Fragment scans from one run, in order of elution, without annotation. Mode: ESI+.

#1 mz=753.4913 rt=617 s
753.491, 100
427.289, 9
362.926, 9
751.544, 8
709.492, 8
711.375, 8
710.385, 6
610.735, 6
306.904, 6
377.185, 6
751.498, 6
713.412, 6
751.422, 6
301.178, 6

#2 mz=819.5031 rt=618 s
819.501, 100
816.520, 17
413.268, 16
815.522, 11
518.291, 10
517.273, 10
543.293, 9
226.949, 8
362.918, 6
301.144, 6
163.107, 6
107.089, 5
427.284, 5
225.183, 5

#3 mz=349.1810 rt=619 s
349.181, 100
347.125, 7
265.953, 6
286.859, 6
265.246, 6
129.987, 5
311.121, 5
314.186, 5
347.169, 5

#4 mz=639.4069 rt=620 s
639.405, 100
569.308, 17
203.138, 16
572.497, 12
311.286, 12
111.036, 11
283.266, 11
637.424, 10
602.398, 9
239.098, 9
558.882, 9
252.878, 8
306.884, 8
331.171, 8

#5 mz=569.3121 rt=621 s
569.315, 100
226.950, 49
362.924, 25
294.936, 14
430.911, 13
567.315, 10
567.286, 10
483.140, 9
311.244, 8
421.227, 8
503.438, 8
523.533, 8
131.085, 8
150.071, 8

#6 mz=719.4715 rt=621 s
719.470, 100
441.242, 14
183.174, 6
226.950, 5
447.907, 5
717.506, 5
388.840, 4
715.465, 4
257.214, 4
278.242, 4
318.260, 4
517.913, 4
653.517, 4
667.450, 4

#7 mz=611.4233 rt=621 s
611.422, 100
608.939, 12
609.435, 10
593.488, 8
609.379, 7
589.978, 7
199.054, 7
243.171, 7
187.114, 7
390.329, 6
214.180, 6
153.078, 6
243.942, 6
245.240, 6

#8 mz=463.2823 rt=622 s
463.285, 100
461.272, 30
149.023, 22
442.779, 22
460.236, 22
351.195, 21
226.958, 19
421.315, 18
415.195, 17
423.158, 17
186.080, 16
227.960, 16
385.801, 16
313.136, 16

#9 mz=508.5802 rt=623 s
508.581, 100
226.952, 5
427.280, 5
306.892, 5
506.555, 4
506.309, 3
441.300, 3
475.288, 3
506.475, 3
441.778, 3
381.190, 3
158.960, 3
373.195, 3
407.155, 3

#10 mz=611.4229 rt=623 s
611.421, 100
355.061, 6
282.320, 6
609.381, 6
472.897, 5
405.879, 5
78.939, 4
609.460, 4
294.207, 4
404.917, 4
608.945, 4
602.447, 4
375.864, 4
537.447, 4

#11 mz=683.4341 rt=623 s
683.435, 100
613.345, 15
427.286, 11
612.424, 10
681.427, 9
243.938, 8
381.259, 8
573.463, 8
646.902, 8
133.080, 8
432.841, 7
367.225, 7
238.070, 7
278.214, 7

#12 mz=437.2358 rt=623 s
437.233, 100
435.206, 10
320.860, 7
420.206, 7
434.288, 7
184.886, 7
321.874, 7
315.155, 7
404.345, 7
252.872, 7
226.945, 6
360.131, 6
368.955, 6
105.068, 6

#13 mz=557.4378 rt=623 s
557.438, 100
279.193, 14
555.381, 8
469.160, 5
519.348, 5
150.059, 5
189.120, 4
308.696, 4
524.331, 4
316.119, 4
237.052, 4
390.261, 4
227.254, 4
449.348, 4

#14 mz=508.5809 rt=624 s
508.579, 100
428.281, 4
306.892, 3
441.294, 3
506.557, 3
429.285, 3
437.224, 2
329.921, 2
427.286, 2
383.250, 2
226.949, 2
308.887, 2
385.181, 2
505.354, 2

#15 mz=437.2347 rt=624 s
437.232, 100
315.153, 9
173.095, 7
406.211, 7
158.962, 6
185.889, 6
372.149, 6
252.875, 6
280.133, 6
421.667, 6
435.202, 6
186.876, 5
162.992, 5
182.889, 5

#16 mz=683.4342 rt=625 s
683.429, 100
226.949, 19
279.189, 13
231.098, 12
681.543, 10
283.236, 10
307.130, 10
681.387, 9
681.442, 9
263.155, 9
663.457, 9
439.337, 9
614.340, 9
143.100, 9

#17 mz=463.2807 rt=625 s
463.278, 100
226.949, 36
393.202, 36
311.204, 27
452.288, 27
242.282, 26
156.079, 24
362.210, 23
461.133, 23
394.216, 21
275.171, 21
90.974, 19
158.967, 19
295.977, 18

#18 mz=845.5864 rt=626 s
441.295, 100
427.280, 95
439.280, 33
442.298, 22
428.287, 19
443.311, 16
440.280, 15
158.964, 12
845.575, 11
226.945, 11
443.246, 10
362.935, 9
815.605, 8
326.270, 8

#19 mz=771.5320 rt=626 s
771.533, 100
226.951, 42
430.922, 37
498.900, 29
634.879, 27
158.962, 18
566.887, 13
769.477, 12
454.446, 11
351.264, 11
137.056, 10
259.206, 10
457.230, 10
573.143, 10

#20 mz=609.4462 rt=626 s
609.446, 100
601.439, 51
607.373, 46
243.176, 43
600.433, 42
607.427, 30
606.416, 28
600.921, 26
594.942, 25
175.143, 24
252.886, 24
604.001, 24
214.158, 23
602.730, 23

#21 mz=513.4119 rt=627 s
513.412, 100
510.590, 6
508.576, 6
509.585, 6
511.356, 3
306.896, 3
510.522, 2
511.275, 2
510.337, 2
427.280, 2
470.362, 2
125.129, 2
242.925, 2
226.952, 2

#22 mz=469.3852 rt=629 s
469.384, 100
467.533, 41
466.532, 39
427.279, 26
428.283, 9
265.958, 9
187.036, 5
250.824, 5
344.666, 5
352.806, 5
354.135, 5
243.288, 4
158.968, 4
252.858, 4

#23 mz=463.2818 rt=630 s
419.313, 100
447.405, 58
226.951, 44
461.285, 42
149.018, 39
442.827, 31
109.102, 26
188.102, 26
276.057, 25
203.109, 24
417.842, 24
275.161, 24
98.106, 23
195.116, 23

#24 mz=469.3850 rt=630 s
469.383, 100
467.534, 26
466.529, 24
427.287, 9
428.282, 6
249.015, 5
226.949, 4
135.126, 4
467.334, 4
142.054, 4
213.059, 4
265.962, 4
352.795, 4
429.283, 3

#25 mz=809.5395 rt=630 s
809.542, 100
497.300, 33
721.449, 32
569.322, 19
265.961, 17
672.408, 16
415.159, 15
745.478, 15
537.905, 14
430.902, 13
807.521, 13
679.437, 12
427.263, 11
807.366, 10

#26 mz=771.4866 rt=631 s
771.490, 100
226.950, 35
634.876, 26
158.961, 23
769.486, 21
430.912, 15
491.258, 14
441.284, 13
498.891, 12
767.827, 11
519.317, 10
737.410, 10
443.389, 10
566.889, 10

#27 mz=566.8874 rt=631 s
158.963, 100
362.924, 67
226.949, 62
430.914, 43
499.390, 33
565.357, 31
264.262, 30
500.743, 28
535.261, 26
501.897, 24
363.934, 24
486.351, 24
530.006, 24
564.601, 24

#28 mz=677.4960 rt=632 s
677.494, 100
257.098, 17
226.947, 12
613.332, 12
404.921, 11
611.493, 9
582.924, 8
675.454, 8
224.884, 8
675.541, 8
271.076, 7
611.922, 7
568.540, 7
247.191, 7

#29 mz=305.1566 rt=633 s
305.157, 100
238.907, 9
225.972, 7
156.984, 6
219.960, 6
303.110, 6
303.237, 6
274.140, 6
303.137, 5

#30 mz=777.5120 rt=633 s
777.512, 100
497.270, 30
521.299, 24
775.873, 24
441.297, 19
522.317, 17
362.927, 17
775.445, 14
226.953, 14
133.089, 11
335.222, 10
308.895, 10
499.292, 10
361.273, 9

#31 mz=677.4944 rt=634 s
677.495, 100
441.291, 12
442.879, 10
442.294, 9
244.128, 8
610.498, 8
540.911, 8
675.539, 8
631.405, 8
259.088, 7
359.991, 7
388.855, 7
186.085, 7
293.177, 7

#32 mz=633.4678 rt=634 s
633.472, 100
226.949, 29
362.922, 25
430.913, 23
569.316, 16
498.912, 12
570.327, 9
488.322, 8
441.299, 7
617.431, 7
158.961, 7
143.067, 7
195.053, 7
214.142, 6

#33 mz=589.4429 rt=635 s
589.443, 100
173.077, 36
441.305, 11
121.062, 11
376.224, 11
182.081, 10
574.584, 10
407.207, 9
467.325, 9
215.088, 9
580.247, 9
119.084, 9
127.031, 9
397.288, 9

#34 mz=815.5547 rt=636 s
813.504, 100
226.950, 68
441.297, 65
813.460, 56
745.483, 51
399.196, 50
811.551, 50
748.065, 47
295.229, 44
193.079, 43
143.031, 42
442.020, 42
812.559, 42
216.921, 40

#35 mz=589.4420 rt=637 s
589.439, 100
173.076, 29
441.295, 17
261.216, 17
587.453, 15
524.812, 13
587.409, 12
252.869, 12
338.302, 10
177.111, 10
257.113, 10
255.075, 9
388.853, 9
388.881, 8

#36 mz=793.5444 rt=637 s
793.544, 100
491.258, 65
791.520, 35
441.294, 30
375.247, 28
497.312, 26
307.222, 24
660.798, 21
737.482, 19
592.803, 18
259.067, 18
361.282, 18
545.306, 17
508.243, 17

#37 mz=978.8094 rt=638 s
560.497, 100
441.294, 53
561.502, 30
442.300, 22
557.488, 12
978.803, 11
280.193, 8
279.192, 7
226.950, 7
430.912, 6
770.837, 6
315.150, 6
362.919, 5
836.446, 5

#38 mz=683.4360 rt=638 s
683.432, 100
681.451, 40
453.258, 13
441.297, 13
129.989, 12
469.268, 11
663.523, 8
455.259, 8
453.016, 7
266.049, 7
456.305, 7
269.103, 7
285.245, 7
613.801, 7

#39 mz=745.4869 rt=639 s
745.483, 100
491.260, 15
472.899, 14
742.460, 13
441.299, 11
469.923, 10
495.292, 9
610.918, 9
681.463, 8
522.269, 8
127.049, 8
145.902, 8
276.157, 7
215.084, 7

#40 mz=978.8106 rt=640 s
560.499, 100
441.296, 61
561.502, 32
442.300, 14
557.485, 9
226.952, 9
562.507, 7
911.568, 5
443.306, 5
280.195, 4
770.744, 4
558.554, 4
560.723, 4
558.493, 4

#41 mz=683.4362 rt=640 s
683.434, 100
681.450, 21
613.333, 12
442.306, 10
453.249, 9
346.280, 8
165.157, 8
363.204, 7
263.128, 7
248.893, 7
263.243, 7
240.901, 7
469.264, 7
270.042, 7

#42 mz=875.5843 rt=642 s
457.270, 100
441.298, 32
458.276, 32
459.266, 21
430.929, 13
454.308, 11
455.309, 11
226.948, 11
453.291, 9
265.962, 9
442.314, 9
458.322, 8
382.274, 7
642.935, 6

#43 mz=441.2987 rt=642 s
441.298, 100
315.155, 1

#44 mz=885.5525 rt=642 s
885.552, 100
466.530, 16
825.533, 10
575.258, 8
469.301, 5
441.304, 5
515.237, 5
815.513, 5
881.573, 4
821.513, 3
489.270, 3
826.616, 3
469.255, 3
608.288, 3

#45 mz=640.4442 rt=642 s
640.439, 100
226.953, 13
637.398, 10
638.382, 9
569.325, 7
637.975, 7
619.408, 7
629.449, 7
638.661, 7
432.932, 6
469.931, 6
576.971, 6
335.261, 6
548.172, 6

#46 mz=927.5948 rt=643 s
441.295, 100
508.578, 61
509.583, 38
509.282, 21
442.301, 19
232.901, 10
443.296, 8
797.520, 8
510.285, 7
859.603, 7
226.945, 6
510.583, 6
275.125, 5
910.635, 5

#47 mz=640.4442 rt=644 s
640.442, 100
226.946, 7
158.963, 7
441.295, 5
636.888, 5
638.469, 5
289.234, 4
131.085, 4
625.591, 4
224.088, 4
502.947, 4
214.174, 4
637.968, 4
243.205, 4

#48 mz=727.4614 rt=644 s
727.460, 100
560.506, 16
300.890, 15
164.915, 13
407.328, 12
441.294, 11
309.130, 11
304.986, 10
309.205, 10
314.147, 10
544.372, 10
723.415, 10
432.307, 9
686.451, 9

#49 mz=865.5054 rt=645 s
797.516, 100
442.299, 96
443.300, 87
441.294, 62
798.521, 41
799.525, 16
444.306, 11
800.541, 10
801.530, 6
232.903, 6
242.919, 6
797.630, 5
453.294, 5
863.527, 4

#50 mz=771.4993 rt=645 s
771.493, 100
226.950, 16
519.294, 12
498.901, 10
430.915, 10
493.278, 10
352.260, 7
520.287, 7
634.877, 6
158.962, 6
769.525, 6
589.517, 6
187.151, 5
293.003, 5

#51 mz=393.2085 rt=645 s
393.209, 100
171.890, 9
156.981, 8
326.914, 8
333.242, 8
158.960, 7
353.895, 7
391.209, 7
226.954, 6
263.085, 6
163.142, 6
248.149, 6
306.890, 6
339.125, 6

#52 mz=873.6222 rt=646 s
441.296, 100
455.311, 92
457.270, 64
442.294, 39
456.316, 34
453.295, 31
459.270, 17
454.301, 15
315.152, 15
458.271, 13
226.951, 12
566.884, 12
329.167, 12
605.890, 8

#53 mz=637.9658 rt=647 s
637.973, 100
226.949, 79
634.470, 72
362.927, 65
430.911, 64
158.961, 62
635.459, 32
231.198, 31
431.915, 30
302.703, 27
631.458, 27
636.458, 26
266.992, 24
214.153, 24

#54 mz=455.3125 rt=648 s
455.310, 100
453.292, 20
452.480, 11
453.481, 11
315.158, 5
252.875, 5
200.200, 5
389.249, 4
453.205, 4
410.921, 3
238.251, 3
318.891, 3
166.086, 3
212.107, 3

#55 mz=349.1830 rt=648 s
349.179, 100
347.171, 8
204.974, 7
129.986, 7
306.931, 7
160.133, 6
347.324, 5
347.134, 5

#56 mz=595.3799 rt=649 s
595.377, 100
525.281, 25
164.920, 18
173.076, 12
526.288, 11
511.277, 10
455.323, 10
337.268, 9
243.117, 8
284.292, 8
433.071, 8
261.241, 7
593.869, 7
227.950, 7

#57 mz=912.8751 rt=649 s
494.563, 100
495.567, 45
480.547, 22
226.948, 14
496.564, 10
498.897, 9
228.262, 8
362.925, 8
862.498, 8
486.780, 8
175.017, 7
235.060, 7
497.411, 7
441.294, 7

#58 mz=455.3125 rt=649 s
455.310, 100
453.296, 9
453.488, 5
453.240, 4
452.480, 4
175.014, 3
150.932, 2
315.154, 2
200.118, 2
273.002, 2
305.774, 2
312.328, 2
172.009, 2
387.159, 2

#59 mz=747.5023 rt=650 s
747.496, 100
745.481, 15
442.299, 11
226.948, 10
441.293, 9
228.028, 7
744.822, 7
683.430, 6
131.085, 6
175.958, 6
745.591, 6
200.951, 6
268.966, 6
726.450, 6

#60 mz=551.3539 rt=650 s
551.349, 100
142.938, 27
506.312, 27
507.328, 23
481.253, 23
228.023, 22
511.271, 20
441.292, 15
124.124, 10
375.195, 10
428.234, 10
477.266, 10
136.120, 10
549.362, 10

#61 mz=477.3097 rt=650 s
441.292, 100
242.286, 76
474.461, 72
433.330, 66
459.272, 50
434.331, 45
293.176, 43
475.788, 42
149.014, 40
424.199, 40
256.297, 38
191.023, 36
265.958, 36
261.124, 36

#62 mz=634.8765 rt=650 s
226.950, 100
362.920, 71
430.910, 60
158.960, 52
498.894, 31
632.511, 27
629.458, 24
431.923, 24
569.302, 23
243.176, 20
214.154, 19
500.915, 19
294.936, 19
631.483, 19

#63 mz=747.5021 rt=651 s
747.500, 100
745.488, 10
745.425, 10
395.240, 7
497.359, 7
128.943, 6
680.437, 6
530.469, 6
165.016, 6
744.828, 6
158.962, 6
327.194, 6
331.181, 6
331.264, 6

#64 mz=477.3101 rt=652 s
477.312, 100
433.330, 98
275.164, 53
475.305, 47
256.301, 46
149.021, 42
434.333, 41
311.222, 32
434.366, 31
133.087, 30
184.879, 27
411.923, 27
441.293, 27
467.285, 27

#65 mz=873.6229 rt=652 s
455.310, 100
441.295, 88
456.313, 31
442.297, 22
443.299, 5
457.316, 5
438.497, 3
457.270, 3
873.612, 3
453.292, 2

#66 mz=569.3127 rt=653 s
569.312, 100
226.947, 59
430.912, 25
362.924, 24
294.935, 24
158.962, 22
566.347, 20
438.781, 13
219.251, 11
136.109, 11
417.231, 11
565.339, 11
437.743, 10
447.180, 10

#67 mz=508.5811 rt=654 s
508.579, 100
441.297, 21
142.936, 6
442.296, 5
306.893, 4
270.314, 3
306.213, 3
308.891, 2
127.035, 2
242.302, 2
178.183, 2
256.302, 2
443.328, 2
243.119, 2

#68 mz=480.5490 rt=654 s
480.547, 100
441.294, 38
442.296, 12
433.321, 6
293.174, 4
167.037, 3
478.429, 3
149.018, 3
226.950, 3
224.057, 3
443.303, 3
150.025, 2
188.955, 2
448.174, 2

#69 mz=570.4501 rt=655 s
570.450, 100
362.927, 62
226.950, 31
443.283, 20
511.835, 17
204.134, 16
362.956, 16
408.259, 16
291.104, 15
477.289, 15
397.203, 15
481.516, 14
568.885, 14
503.195, 13

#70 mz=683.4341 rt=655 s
683.430, 100
614.338, 8
158.958, 8
680.810, 8
679.486, 8
480.551, 7
681.573, 7
625.529, 7
209.040, 7
193.078, 6
455.362, 6
208.218, 6
495.270, 6
545.355, 6

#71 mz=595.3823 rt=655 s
595.379, 100
226.947, 19
526.297, 14
511.279, 14
525.291, 13
456.831, 13
593.423, 13
362.923, 12
252.876, 11
155.086, 9
455.308, 8
563.751, 8
291.128, 8
592.381, 8

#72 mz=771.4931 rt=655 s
771.483, 100
226.949, 41
362.919, 33
430.910, 19
566.887, 19
498.898, 18
518.281, 11
495.282, 11
500.898, 11
441.291, 10
337.271, 9
582.298, 9
60.940, 9
158.964, 9

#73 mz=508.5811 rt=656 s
508.582, 100
441.300, 12
506.560, 6
442.297, 5
142.936, 5
306.892, 5
256.297, 4
437.231, 4
466.406, 3
270.310, 3
226.957, 3
453.795, 3
107.960, 3
142.062, 3

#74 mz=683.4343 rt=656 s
683.436, 100
681.436, 13
226.947, 10
362.928, 9
363.148, 8
186.124, 8
276.925, 8
215.067, 7
325.140, 7
395.312, 7
252.085, 7
263.121, 7
311.933, 7
397.253, 7

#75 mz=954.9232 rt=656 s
522.598, 100
523.604, 33
455.315, 13
524.601, 9
523.309, 6
456.315, 5
226.952, 5
505.254, 5
362.915, 5
524.315, 4
415.021, 4
337.179, 4
284.297, 4
827.033, 3

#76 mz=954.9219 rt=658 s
522.596, 100
523.601, 71
455.311, 26
456.323, 17
524.604, 15
226.953, 12
362.929, 7
888.643, 5
520.585, 5
523.316, 5
498.900, 4
525.599, 4
597.134, 4
420.876, 4

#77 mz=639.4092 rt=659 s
639.407, 100
383.766, 11
637.376, 11
569.317, 10
570.331, 9
463.276, 9
574.531, 9
243.177, 9
214.154, 9
402.023, 8
352.803, 8
500.882, 8
265.969, 8
637.409, 8

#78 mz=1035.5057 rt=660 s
1035.506, 100
226.950, 8
763.553, 5
430.909, 4
693.292, 4
762.541, 4
864.789, 3
280.150, 3
602.408, 3
1033.503, 3
728.800, 3
362.921, 3
1033.360, 3
357.127, 3

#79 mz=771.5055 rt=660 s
226.949, 100
158.962, 52
498.902, 39
455.314, 33
227.951, 32
768.538, 31
701.382, 29
634.863, 26
362.919, 24
341.269, 23
337.112, 22
431.923, 22
247.085, 21
430.911, 20

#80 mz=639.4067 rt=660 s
639.409, 100
637.396, 16
455.316, 8
211.002, 8
303.074, 7
301.175, 7
443.306, 7
383.233, 7
570.333, 7
289.004, 7
322.253, 7
372.250, 7
625.517, 6
529.316, 6

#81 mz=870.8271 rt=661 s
455.312, 100
441.296, 96
438.501, 79
442.297, 30
456.317, 26
439.508, 21
226.947, 13
440.513, 7
443.304, 5
315.157, 5
867.575, 4
455.371, 4
442.496, 4
868.581, 4

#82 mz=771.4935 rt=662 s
771.487, 100
226.950, 43
158.961, 25
362.924, 18
430.909, 16
469.921, 14
768.516, 14
634.876, 13
749.506, 12
455.305, 9
634.492, 9
498.894, 9
198.991, 8
769.524, 8

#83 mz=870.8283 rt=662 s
455.309, 100
441.293, 91
438.498, 75
439.502, 33
442.295, 31
456.314, 28
226.950, 9
440.511, 8
439.268, 5
430.917, 4
158.961, 4
593.270, 4
566.881, 4
702.854, 4

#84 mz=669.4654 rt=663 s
669.462, 100
667.404, 27
226.952, 17
430.913, 16
455.313, 11
498.919, 9
666.568, 9
173.149, 9
345.116, 9
265.961, 9
648.608, 8
666.431, 8
363.181, 8
666.707, 8

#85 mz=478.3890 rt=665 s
441.301, 100
275.163, 91
433.330, 84
127.146, 65
434.330, 51
293.167, 50
149.022, 43
459.293, 43
128.150, 41
462.451, 41
177.109, 38
142.167, 37
167.030, 37
176.781, 37

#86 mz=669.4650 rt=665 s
669.466, 100
667.404, 9
667.480, 6
666.451, 5
666.988, 5
158.968, 5
226.948, 4
667.044, 4
430.913, 4
215.140, 4
455.312, 4
658.472, 4
292.160, 4
197.975, 3

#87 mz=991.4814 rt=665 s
991.482, 100
455.312, 89
456.316, 74
226.950, 29
430.909, 15
522.605, 14
457.322, 12
561.488, 11
805.307, 11
923.859, 11
178.040, 11
857.997, 10
460.419, 10
345.208, 9

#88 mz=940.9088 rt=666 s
508.577, 100
509.580, 30
523.596, 26
494.562, 23
522.599, 20
226.952, 18
937.584, 16
800.541, 14
455.314, 13
294.935, 12
280.139, 11
634.887, 10
430.908, 10
673.897, 10

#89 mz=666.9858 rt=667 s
226.950, 100
498.904, 83
666.981, 71
665.462, 47
158.965, 44
362.924, 36
430.901, 33
603.448, 30
665.003, 26
658.960, 25
119.084, 24
243.172, 24
227.960, 24
545.371, 24

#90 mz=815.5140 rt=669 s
815.511, 100
747.500, 54
226.948, 27
158.964, 20
749.505, 19
535.267, 19
469.277, 17
748.504, 15
470.276, 15
813.571, 15
769.494, 13
455.309, 12
456.314, 12
812.518, 11

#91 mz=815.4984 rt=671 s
747.497, 100
748.498, 55
815.508, 26
749.501, 14
469.276, 13
535.264, 11
519.295, 8
536.267, 6
769.491, 6
470.276, 5
750.510, 4
813.565, 4
299.073, 3
520.291, 3

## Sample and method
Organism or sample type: Cyanobacteria
MS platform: maXis
Preparation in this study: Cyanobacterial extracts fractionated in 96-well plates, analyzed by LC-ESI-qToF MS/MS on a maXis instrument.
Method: LC-ESI-qToF MS/MS, maXis
Title: Cyanobacteria
